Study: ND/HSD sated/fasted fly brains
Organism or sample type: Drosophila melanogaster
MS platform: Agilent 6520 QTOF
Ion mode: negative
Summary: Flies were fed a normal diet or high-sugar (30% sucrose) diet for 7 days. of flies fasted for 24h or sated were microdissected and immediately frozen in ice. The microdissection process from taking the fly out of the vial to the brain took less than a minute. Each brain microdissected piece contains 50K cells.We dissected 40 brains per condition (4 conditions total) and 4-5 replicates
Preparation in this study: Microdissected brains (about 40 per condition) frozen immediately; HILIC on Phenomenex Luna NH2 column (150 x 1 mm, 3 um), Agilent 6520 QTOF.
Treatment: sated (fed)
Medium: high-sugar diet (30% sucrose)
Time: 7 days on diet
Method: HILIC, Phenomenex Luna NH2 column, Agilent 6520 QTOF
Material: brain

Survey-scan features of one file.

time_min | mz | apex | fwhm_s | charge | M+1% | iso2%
7.71 | 212.910 | 9.0e2 | 8 | - | - | -
7.71 | 256.235 | 8.4e2 | 9 | - | - | -
7.71 | 186.975 | 7.2e2 | 7 | - | - | -
7.75 | 210.923 | 1.9e3 | 58 | - | - | -
7.75 | 342.111 | 7.7e2 | 17 | - | - | -
7.76 | 208.070 | 1.5e3 | 146 | - | - | -
7.76 | 270.879 | 1.0e3 | 26 | - | - | -
7.78 | 258.919 | 1.7e3 | 29 | - | - | -
7.78 | 122.968 | 9.0e2 | 17 | - | - | -
7.78 | 172.140 | 8.4e2 | 11 | - | - | -
7.83 | 249.034 | 1.2e3 | 6 | - | - | -
7.83 | 94.980 | 7.4e2 | 20 | - | - | -
7.85 | 132.936 | 1.6e3 | 19 | - | - | -
7.85 | 325.182 | 8.1e2 | 19 | - | - | -
7.86 | 209.092 | 1.1e3 | 6 | - | - | -
7.86 | 311.168 | 8.2e2 | 13 | - | - | -
7.86 | 205.158 | 6.9e2 | 11 | - | - | -
7.88 | 253.021 | 7.1e2 | 59 | - | - | -
7.95 | 714.506 | 9.3e2 | 74 | - | - | -
7.95 | 177.040 | 8.1e2 | 26 | - | - | -
7.95 | 958.972 | 7.3e2 | 73 | - | - | -
7.98 | 199.006 | 1.6e3 | 15 | - | - | -
7.98 | 265.147 | 9.0e2 | 41 | - | - | -
8.00 | 358.993 | 1.0e3 | 19 | - | - | -
8.01 | 436.970 | 7.2e2 | 13 | - | - | -
8.05 | 315.253 | 9.4e2 | 11 | - | - | -
8.08 | 156.949 | 9.7e2 | 14 | - | - | -
8.08 | 983.993 | 9.2e2 | 21 | - | - | -
8.10 | 247.045 | 2.4e3 | 75 | - | - | -
8.11 | 180.033 | 1.9e3 | 12 | - | - | -
8.11 | 258.920 | 1.3e3 | 48 | - | - | -
8.13 | 155.945 | 1.3e3 | 23 | - | - | -
8.13 | 256.236 | 8.6e2 | 47 | - | - | -
8.15 | 124.991 | 1.7e3 | 11 | - | - | -
8.15 | 325.183 | 8.5e2 | 21 | - | - | -
8.15 | 170.042 | 7.6e2 | 58 | - | - | -
8.15 | 288.908 | 7.1e2 | 48 | - | - | -
8.16 | 193.056 | 1.2e3 | 16 | - | - | -
8.16 | 265.150 | 7.5e2 | 12 | - | - | -
8.18 | 223.085 | 6.9e2 | 13 | - | - | -
8.20 | 729.562 | 9.7e2 | 67 | - | - | -
8.21 | 233.041 | 1.2e3 | 11 | - | - | -
8.21 | 176.928 | 1.1e3 | 56 | - | - | -
8.21 | 170.044 | 7.7e2 | 18 | - | - | -
8.23 | 121.029 | 1.3e3 | 19 | - | - | -
8.23 | 138.941 | 9.8e2 | 91 | - | - | -
8.25 | 177.091 | 1.8e3 | 13 | - | - | -
8.25 | 128.034 | 8.6e2 | 51 | - | - | -
8.25 | 395.044 | 7.2e2 | 11 | - | - | -
8.26 | 261.069 | 9.9e2 | 12 | - | - | -
8.26 | 285.046 | 8.1e2 | 14 | - | - | -
8.28 | 152.935 | 6.9e2 | 47 | - | - | -
8.31 | 206.010 | 1.7e3 | 56 | - | - | -
8.31 | 88.041 | 1.2e3 | 47 | - | - | -
8.31 | 199.068 | 1.0e3 | 17 | - | - | -
8.31 | 727.547 | 1.0e3 | 17 | - | - | -
8.31 | 209.070 | 7.1e2 | 17 | - | - | -
8.33 | 193.054 | 1.5e3 | 57 | - | - | -
8.36 | 173.957 | 2.1e3 | 105 | - | - | -
8.36 | 192.901 | 9.3e2 | 22 | - | - | -
8.38 | 174.955 | 1.8e3 | 98 | - | - | -
8.40 | 337.212 | 1.8e3 | 12 | - | - | -
8.40 | 537.220 | 7.4e2 | 13 | - | - | -
8.41 | 336.898 | 1.5e3 | 87 | - | - | -
8.41 | 285.046 | 1.0e3 | 41 | - | - | -
8.41 | 283.989 | 8.4e2 | 25 | - | - | -
8.43 | 283.986 | 7.0e2 | 11 | - | - | -
8.45 | 176.982 | 1.5e3 | 32 | - | - | -
8.45 | 325.022 | 7.2e2 | 10 | - | - | -
8.46 | 247.045 | 2.1e3 | 20 | - | - | -
8.46 | 165.979 | 1.9e3 | 9 | - | - | -
8.46 | 115.075 | 1.2e3 | 9 | - | - | -
8.46 | 493.194 | 1.1e3 | 11 | - | - | -
8.46 | 268.076 | 9.0e2 | 29 | - | - | -
8.46 | 234.923 | 8.5e2 | 10 | - | - | -
8.46 | 186.973 | 7.0e2 | 33 | - | - | -
8.48 | 449.169 | 1.2e3 | 11 | - | - | -
8.48 | 288.911 | 1.1e3 | 10 | - | - | -
8.50 | 254.905 | 1.1e3 | 33 | - | - | -
8.51 | 122.968 | 7.8e2 | 31 | - | - | -
8.53 | 209.064 | 8.3e2 | 6 | - | - | -
8.53 | 94.981 | 7.1e2 | 38 | - | - | -
8.56 | 405.143 | 1.2e3 | 12 | - | - | -
8.58 | 112.975 | 1.3e3 | 10 | - | - | -
8.61 | 362.916 | 7.1e2 | 12 | - | - | -
8.63 | 197.963 | 1.1e3 | 11 | - | - | -
8.65 | 177.090 | 7.1e2 | 16 | - | - | -
8.66 | 361.118 | 1.5e3 | 11 | 1 | 30 | -
8.66 | 253.217 | 7.5e2 | 18 | - | - | -
8.68 | 421.080 | 2.2e3 | 10 | 1 | 26 | -
8.68 | 233.045 | 1.4e3 | 95 | - | - | -
8.68 | 292.889 | 1.1e3 | 164 | - | - | -
8.68 | 199.170 | 8.8e2 | 33 | - | - | -
8.68 | 135.970 | 8.5e2 | 22 | - | - | -
8.70 | 98.952 | 1.2e3 | 39 | - | - | -
8.70 | 859.533 | 7.6e2 | 44 | - | - | -
8.71 | 286.911 | 1.6e3 | 13 | - | - | -
8.73 | 341.108 | 1.2e3 | 21 | - | - | -
8.73 | 256.093 | 1.1e3 | 14 | - | - | -
8.73 | 234.922 | 8.6e2 | 9 | - | - | -
8.73 | 265.148 | 7.8e2 | 16 | - | - | -
8.75 | 194.939 | 2.3e3 | 139 | - | - | -
8.75 | 156.947 | 1.6e3 | 37 | - | - | -
8.75 | 155.947 | 1.5e3 | 89 | - | - | -
8.75 | 258.921 | 1.4e3 | 25 | - | - | -
8.75 | 857.519 | 7.2e2 | 34 | - | - | -
8.75 | 261.059 | 7.1e2 | 13 | - | - | -
8.76 | 270.880 | 1.2e3 | 64 | - | - | -
8.76 | 192.903 | 1.0e3 | 48 | - | - | -
8.76 | 288.906 | 9.3e2 | 7 | - | - | -
8.78 | 285.098 | 2.1e3 | 9 | - | - | -
8.78 | 134.972 | 1.4e3 | 29 | - | - | -
8.78 | 585.340 | 1.4e3 | 9 | - | - | -
8.78 | 317.102 | 1.3e3 | 10 | - | - | -
8.78 | 539.137 | 9.8e2 | 29 | - | - | -
8.78 | 377.081 | 7.5e2 | 5 | - | - | -
8.78 | 292.073 | 7.4e2 | 29 | - | - | -
8.78 | 233.924 | 7.2e2 | 25 | - | - | -
8.80 | 208.071 | 1.5e3 | 46 | - | - | -
8.80 | 135.032 | 1.0e3 | 45 | - | - | -
8.80 | 485.292 | 9.6e2 | 9 | - | - | -
8.81 | 177.038 | 9.5e2 | 46 | - | - | -
8.83 | 137.025 | 1.0e3 | 11 | - | - | -
8.85 | 256.096 | 1.3e3 | 16 | - | - | -
8.85 | 273.062 | 9.0e2 | 13 | - | - | -
8.85 | 289.059 | 7.1e2 | 8 | - | - | -
8.86 | 352.083 | 1.7e3 | 28 | - | - | -
8.86 | 691.975 | 1.0e3 | 68 | - | - | -
8.86 | 197.023 | 8.3e2 | 24 | - | - | -
8.86 | 254.956 | 8.1e2 | 53 | - | - | -
8.88 | 233.044 | 1.2e3 | 17 | - | - | -
8.90 | 619.286 | 7.2e2 | 10 | - | - | -
8.91 | 146.965 | 7.2e2 | 9 | - | - | -
8.93 | 61.989 | 1.7e3 | 17 | - | - | -
8.93 | 120.038 | 8.7e2 | 18 | - | - | -
8.95 | 210.912 | 1.2e3 | 10 | - | - | -
8.95 | 983.996 | 1.0e3 | 90 | - | - | -
8.95 | 313.928 | 7.8e2 | 17 | - | - | -
8.96 | 319.094 | 7.2e2 | 14 | - | - | -
8.96 | 281.248 | 7.1e2 | 9 | - | - | -
8.98 | 129.091 | 2.1e3 | 16 | - | - | -
8.98 | 716.519 | 7.2e2 | 14 | - | - | -
8.98 | 145.086 | 7.0e2 | 10 | - | - | -
8.98 | 727.544 | 6.8e2 | 12 | - | - | -
9.03 | 836.541 | 1.3e3 | 9 | 1 | 55 | -
9.03 | 834.529 | 8.0e2 | 8 | - | - | -
9.03 | 337.123 | 7.0e2 | 7 | - | - | -
9.05 | 617.271 | 8.5e2 | 12 | - | - | -
9.05 | 834.524 | 6.9e2 | 10 | - | - | -
9.10 | 210.916 | 1.1e3 | 19 | - | - | -
9.11 | 571.286 | 2.2e3 | 14 | 1 | 24 | -
9.11 | 770.531 | 2.0e3 | 10 | 1 | 49 | -
9.13 | 800.543 | 9.3e2 | 13 | - | - | -
9.13 | 208.934 | 7.5e2 | 9 | - | - | -
9.15 | 846.489 | 1.1e3 | 5 | 1 | 39 | -
9.18 | 247.046 | 1.1e3 | 8 | - | - | -
9.18 | 700.501 | 6.9e2 | 11 | - | - | -
9.20 | 846.482 | 1.0e3 | 7 | 1 | 43 | -
9.21 | 284.267 | 7.4e2 | 23 | - | - | -
9.21 | 121.030 | 7.0e2 | 43 | - | - | -
9.23 | 699.494 | 1.6e3 | 13 | - | - | -
9.23 | 281.247 | 1.0e3 | 20 | - | - | -
9.25 | 844.475 | 1.1e3 | 17 | 1 | 36 | -
9.26 | 697.479 | 1.6e3 | 16 | - | - | -
9.26 | 774.528 | 1.2e3 | 12 | 1 | 61 | -
9.28 | 842.458 | 9.6e2 | 25 | - | - | -
9.28 | 279.231 | 8.8e2 | 13 | - | - | -
9.30 | 181.069 | 1.0e3 | 21 | - | - | -
9.30 | 279.235 | 9.3e2 | 14 | - | - | -
9.31 | 772.515 | 2.2e3 | 14 | 1 | 48 | -
9.31 | 821.457 | 1.2e3 | 17 | - | - | -
9.36 | 763.527 | 2.0e3 | 15 | - | - | -
9.36 | 770.505 | 1.4e3 | 9 | 1 | 54 | -
9.38 | 695.464 | 1.6e3 | 14 | 1 | 57 | -
9.40 | 840.442 | 1.1e3 | 24 | 1 | 54 | -
9.41 | 693.449 | 2.1e3 | 13 | 1 | 55 | -
9.43 | 770.496 | 1.4e3 | 7 | - | - | -
9.43 | 235.181 | 1.2e3 | 28 | - | - | -
9.43 | 768.475 | 8.2e2 | 14 | 1 | 44 | -
9.43 | 413.208 | 8.2e2 | 15 | - | - | -
9.45 | 838.435 | 1.0e3 | 17 | - | - | -
9.45 | 824.471 | 8.4e2 | 18 | - | - | -
9.46 | 691.433 | 1.5e3 | 11 | 1 | 42 | -
9.46 | 202.049 | 8.2e2 | 25 | - | - | -
9.48 | 185.015 | 8.3e2 | 9 | - | - | -
9.48 | 768.484 | 7.7e2 | 12 | - | - | -
9.50 | 794.441 | 7.7e2 | 18 | - | - | -
9.50 | 836.428 | 7.3e2 | 14 | 1 | 42 | -
9.51 | 115.076 | 1.4e3 | 25 | - | - | -
9.51 | 173.954 | 1.0e3 | 8 | - | - | -
9.51 | 185.011 | 8.4e2 | 16 | - | - | -
9.53 | 258.921 | 8.6e2 | 41 | - | - | -
9.55 | 242.083 | 1.8e3 | 9 | - | - | -
9.55 | 796.446 | 1.1e3 | 20 | 1 | 58 | -
9.55 | 809.502 | 8.6e2 | 16 | 1 | 83 | -
9.55 | 342.228 | 8.6e2 | 11 | - | - | -
9.56 | 776.448 | 1.5e3 | 12 | 1 | 63 | -
9.56 | 795.929 | 7.0e2 | 13 | - | - | -
9.58 | 247.043 | 2.2e3 | 41 | - | - | -
9.61 | 691.976 | 8.6e2 | 47 | - | - | -
9.65 | 728.451 | 1.9e3 | 10 | - | - | -
9.70 | 728.554 | 8.9e2 | 66 | 1 | 66 | -
9.73 | 177.040 | 8.1e2 | 12 | - | - | -
9.73 | 729.454 | 7.1e2 | 13 | - | - | -
9.75 | 288.908 | 1.2e3 | 24 | - | - | -
9.75 | 156.951 | 8.1e2 | 16 | - | - | -
9.76 | 292.890 | 1.3e3 | 22 | 1 | 32 | -
9.76 | 254.959 | 9.5e2 | 17 | - | - | -
9.78 | 286.911 | 2.5e3 | 24 | - | - | -
9.78 | 270.879 | 8.6e2 | 13 | - | - | -
9.80 | 285.098 | 1.2e3 | 35 | - | - | -
9.80 | 742.537 | 9.3e2 | 30 | 1 | 57 | -
9.80 | 233.923 | 8.7e2 | 32 | - | - | -
9.80 | 254.905 | 8.3e2 | 8 | - | - | -
9.80 | 740.518 | 7.5e2 | 16 | - | - | -
9.83 | 192.904 | 1.2e3 | 13 | - | - | -
9.83 | 383.120 | 7.1e2 | 34 | - | - | -
9.85 | 283.264 | 1.7e3 | 26 | - | - | -
9.85 | 192.900 | 8.2e2 | 34 | - | - | -
9.85 | 336.898 | 7.5e2 | 30 | - | - | -
9.85 | 120.037 | 7.2e2 | 14 | - | - | -
9.86 | 194.939 | 2.1e3 | 20 | - | - | -
9.86 | 155.947 | 1.2e3 | 15 | - | - | -
9.86 | 233.044 | 1.0e3 | 29 | - | - | -
9.86 | 405.098 | 9.1e2 | 8 | - | - | -
9.86 | 983.990 | 8.2e2 | 7 | - | - | -
9.88 | 208.934 | 2.3e3 | 26 | - | - | -
9.88 | 210.924 | 2.1e3 | 22 | - | - | -
9.88 | 234.923 | 1.0e3 | 22 | - | - | -
9.88 | 177.037 | 9.2e2 | 6 | - | - | -
9.88 | 122.967 | 8.8e2 | 17 | - | - | -
9.88 | 188.938 | 8.2e2 | 19 | - | - | -
9.90 | 539.137 | 1.7e3 | 26 | 1 | 26 | 47
9.91 | 156.947 | 1.1e3 | 35 | - | - | -
10.08 | 628.175 | 2.0e3 | 19 | - | - | -
10.08 | 181.966 | 1.1e3 | 35 | - | - | -
10.08 | 193.057 | 1.0e3 | 16 | - | - | -
10.10 | 418.000 | 1.9e3 | 17 | - | - | -
10.10 | 241.977 | 1.7e3 | 28 | - | - | -
10.10 | 433.971 | 1.2e3 | 19 | - | - | -
10.10 | 310.997 | 9.7e2 | 16 | - | - | -
10.10 | 580.971 | 8.4e2 | 12 | - | - | -
10.11 | 297.974 | 1.4e3 | 18 | - | - | -
10.11 | 558.988 | 1.0e3 | 10 | - | - | -
10.11 | 537.007 | 6.8e2 | 14 | - | - | -
10.13 | 273.002 | 1.8e3 | 18 | - | - | -
10.13 | 376.960 | 9.3e2 | 11 | - | - | -
10.13 | 155.944 | 7.6e2 | 15 | - | - | -
10.15 | 164.000 | 2.0e3 | 31 | - | - | -
10.15 | 521.031 | 1.5e3 | 13 | - | - | -
10.15 | 499.050 | 1.5e3 | 13 | - | - | -
10.16 | 288.973 | 7.5e2 | 19 | - | - | -
10.16 | 543.016 | 7.0e2 | 17 | - | - | -
10.18 | 375.949 | 1.9e3 | 28 | - | - | -
10.18 | 433.976 | 1.1e3 | 7 | - | - | -
10.18 | 272.006 | 9.7e2 | 19 | - | - | -
10.18 | 564.999 | 6.9e2 | 15 | - | - | -
10.20 | 891.468 | 1.2e3 | 25 | - | - | -
10.20 | 319.954 | 9.7e2 | 27 | - | - | -
10.20 | 79.956 | 8.1e2 | 7 | - | - | -
10.25 | 283.264 | 1.8e3 | 75 | - | - | -
10.25 | 258.924 | 7.9e2 | 7 | - | - | -
10.25 | 183.963 | 7.6e2 | 18 | - | - | -
10.26 | 891.973 | 9.1e2 | 22 | - | - | -
10.26 | 177.038 | 8.5e2 | 21 | - | - | -
10.28 | 335.926 | 6.8e2 | 6 | - | - | -
10.28 | 726.541 | 6.8e2 | 46 | - | - | -
10.31 | 890.967 | 1.6e3 | 23 | - | - | -
10.31 | 286.913 | 1.2e3 | 9 | - | - | -
10.35 | 156.951 | 9.8e2 | 18 | - | - | -
10.35 | 138.942 | 7.1e2 | 7 | - | - | -
10.36 | 184.057 | 9.0e2 | 13 | - | - | -
10.36 | 134.973 | 8.7e2 | 13 | - | - | -
10.38 | 877.957 | 1.1e3 | 20 | - | - | -
10.38 | 270.883 | 7.6e2 | 15 | - | - | -
10.40 | 875.945 | 1.0e3 | 21 | - | - | -
10.40 | 785.516 | 8.1e2 | 23 | - | - | -
10.41 | 118.051 | 1.7e3 | 28 | - | - | -
10.41 | 235.180 | 7.0e2 | 45 | - | - | -
10.46 | 131.083 | 1.4e3 | 23 | - | - | -
10.48 | 876.446 | 1.1e3 | 18 | 2 | 173 | -
10.50 | 285.101 | 1.0e3 | 24 | - | - | -
10.51 | 292.058 | 2.1e3 | 25 | - | - | -
10.51 | 319.029 | 1.3e3 | 4 | - | - | -
10.51 | 174.085 | 1.3e3 | 21 | - | - | -
10.51 | 983.998 | 8.9e2 | 28 | - | - | -
10.55 | 173.957 | 1.6e3 | 41 | - | - | -
10.55 | 336.898 | 8.0e2 | 17 | - | - | -
10.58 | 227.065 | 1.2e3 | 25 | - | - | -
10.63 | 129.091 | 8.2e2 | 31 | - | - | -
10.66 | 335.096 | 1.1e3 | 11 | - | - | -
10.66 | 351.071 | 9.3e2 | 11 | - | - | -
10.68 | 329.086 | 2.2e3 | 22 | - | - | -
10.70 | 203.021 | 2.0e3 | 28 | - | - | -
10.70 | 263.032 | 1.5e3 | 21 | - | - | -
10.70 | 223.010 | 1.1e3 | 22 | - | - | -
10.70 | 279.003 | 7.8e2 | 19 | - | - | -
10.71 | 128.037 | 2.4e3 | 17 | - | - | -
10.71 | 319.025 | 1.9e3 | 20 | - | - | -
10.71 | 168.047 | 9.2e2 | 26 | - | - | -
10.71 | 341.016 | 9.0e2 | 16 | - | - | -
10.71 | 131.081 | 8.6e2 | 13 | - | - | -
10.76 | 360.237 | 1.2e3 | 35 | - | - | -
10.76 | 254.959 | 1.1e3 | 40 | - | - | -
10.78 | 286.908 | 1.5e3 | 7 | - | - | -
10.80 | 193.055 | 9.0e2 | 38 | - | - | -
10.81 | 121.029 | 1.2e3 | 64 | - | - | -
10.83 | 273.009 | 1.0e3 | 24 | - | - | -
10.83 | 742.535 | 9.5e2 | 60 | 1 | 48 | -
10.83 | 254.903 | 8.3e2 | 26 | - | - | -
10.83 | 992.508 | 7.6e2 | 17 | 2 | 92 | -
10.85 | 173.957 | 2.1e3 | 33 | - | - | -
10.85 | 132.936 | 1.2e3 | 39 | - | - | -
10.85 | 325.023 | 7.3e2 | 12 | - | - | -
10.85 | 222.135 | 7.1e2 | 22 | - | - | -
10.86 | 174.954 | 1.8e3 | 35 | - | - | -
10.86 | 155.947 | 1.3e3 | 31 | - | - | -
10.86 | 233.045 | 9.7e2 | 35 | - | - | -
10.88 | 208.934 | 2.0e3 | 55 | - | - | -
10.88 | 288.908 | 1.2e3 | 25 | - | - | -
10.88 | 978.994 | 7.6e2 | 22 | 2 | 82 | -
10.90 | 270.886 | 7.6e2 | 7 | - | - | -
10.93 | 978.494 | 7.6e2 | 12 | 1 | 83 | -
10.93 | 336.901 | 7.4e2 | 18 | - | - | -
10.93 | 114.925 | 7.1e2 | 42 | - | - | -
10.96 | 210.922 | 1.8e3 | 30 | - | - | -
10.98 | 192.903 | 7.8e2 | 20 | - | - | -
10.98 | 129.094 | 7.7e2 | 9 | - | - | -
10.98 | 235.178 | 7.3e2 | 12 | - | - | -
11.00 | 292.891 | 1.5e3 | 31 | - | - | -
11.00 | 204.910 | 1.0e3 | 20 | - | - | -
11.01 | 155.946 | 1.4e3 | 16 | - | - | -
11.01 | 171.138 | 1.3e3 | 86 | - | - | -
11.01 | 270.880 | 1.2e3 | 32 | - | - | -
11.01 | 325.018 | 1.0e3 | 28 | - | - | -
11.01 | 204.913 | 9.7e2 | 11 | - | - | -
11.03 | 234.923 | 1.1e3 | 34 | - | - | -
11.05 | 285.100 | 1.1e3 | 44 | - | - | -
11.05 | 728.555 | 9.3e2 | 14 | - | - | -
11.06 | 272.082 | 7.1e2 | 9 | - | - | -
11.10 | 233.924 | 1.5e3 | 23 | - | - | -
11.10 | 253.020 | 6.9e2 | 20 | - | - | -
11.10 | 104.036 | 6.9e2 | 19 | - | - | -
11.13 | 336.898 | 9.0e2 | 11 | - | - | -
11.15 | 176.929 | 1.2e3 | 21 | - | - | -
11.16 | 126.016 | 1.1e3 | 14 | - | - | -
11.20 | 666.217 | 7.4e2 | 39 | - | - | -
11.23 | 156.951 | 2.0e3 | 40 | - | - | -
11.23 | 204.912 | 1.7e3 | 13 | - | - | -
11.23 | 138.941 | 1.7e3 | 22 | - | - | -
11.23 | 230.919 | 7.1e2 | 6 | - | - | -
11.25 | 665.214 | 2.6e3 | 39 | - | - | -
11.25 | 98.952 | 1.4e3 | 25 | - | - | -
11.25 | 244.907 | 8.1e2 | 7 | - | - | -
11.26 | 134.972 | 1.5e3 | 15 | - | - | -
11.28 | 254.959 | 2.2e3 | 24 | - | - | -
11.28 | 122.967 | 2.0e3 | 19 | - | - | -
11.28 | 230.921 | 1.2e3 | 10 | - | - | -
11.28 | 203.020 | 8.4e2 | 7 | - | - | -
11.30 | 294.903 | 2.5e3 | 10 | - | - | -
11.30 | 334.895 | 1.0e3 | 9 | - | - | -
11.30 | 350.868 | 8.7e2 | 10 | - | - | -
11.31 | 198.964 | 2.2e3 | 16 | - | - | -
11.31 | 228.931 | 1.8e3 | 11 | - | - | -
11.31 | 258.984 | 1.3e3 | 18 | - | - | -
11.31 | 276.939 | 9.6e2 | 12 | - | - | -
11.31 | 354.857 | 9.0e2 | 6 | - | - | -
11.31 | 400.868 | 8.7e2 | 11 | - | - | -
11.31 | 257.043 | 7.3e2 | 10 | - | - | -
11.33 | 204.969 | 1.6e3 | 13 | - | - | -
11.35 | 352.860 | 2.2e3 | 14 | - | - | -
11.35 | 701.192 | 1.3e3 | 15 | 1 | 38 | 54
11.35 | 352.940 | 1.2e3 | 16 | - | - | -
11.35 | 263.014 | 8.8e2 | 6 | - | - | -
11.36 | 246.896 | 2.6e3 | 14 | - | - | -
11.36 | 286.971 | 1.4e3 | 15 | - | - | -
11.36 | 248.893 | 1.1e3 | 15 | - | - | -
11.36 | 94.980 | 1.1e3 | 33 | - | - | -
11.36 | 276.942 | 9.1e2 | 16 | - | - | -
11.36 | 691.968 | 8.5e2 | 14 | - | - | -
11.36 | 450.816 | 8.4e2 | 9 | - | - | -
11.36 | 280.898 | 8.2e2 | 8 | - | - | -
11.36 | 984.004 | 8.0e2 | 21 | - | - | -
11.38 | 176.043 | 2.6e3 | 26 | - | - | -
11.38 | 286.899 | 2.1e3 | 5 | - | - | -
11.38 | 270.942 | 1.6e3 | 11 | - | - | -
11.38 | 410.819 | 1.2e3 | 11 | - | - | -
11.38 | 180.933 | 9.7e2 | 10 | - | - | -
11.38 | 174.920 | 8.3e2 | 9 | - | - | -
11.38 | 358.945 | 8.2e2 | 13 | - | - | -
11.38 | 412.817 | 8.0e2 | 6 | - | - | -
11.40 | 304.856 | 2.2e3 | 15 | - | - | -
11.40 | 131.045 | 1.6e3 | 13 | - | - | -
11.40 | 180.927 | 1.6e3 | 9 | - | - | -
11.40 | 306.852 | 1.4e3 | 15 | - | - | -
11.40 | 410.825 | 1.2e3 | 10 | - | - | -
11.40 | 468.785 | 8.8e2 | 7 | - | - | -
11.41 | 236.050 | 9.5e2 | 10 | - | - | -
11.41 | 285.103 | 7.7e2 | 6 | - | - | -
11.41 | 508.778 | 6.9e2 | 11 | - | - | -
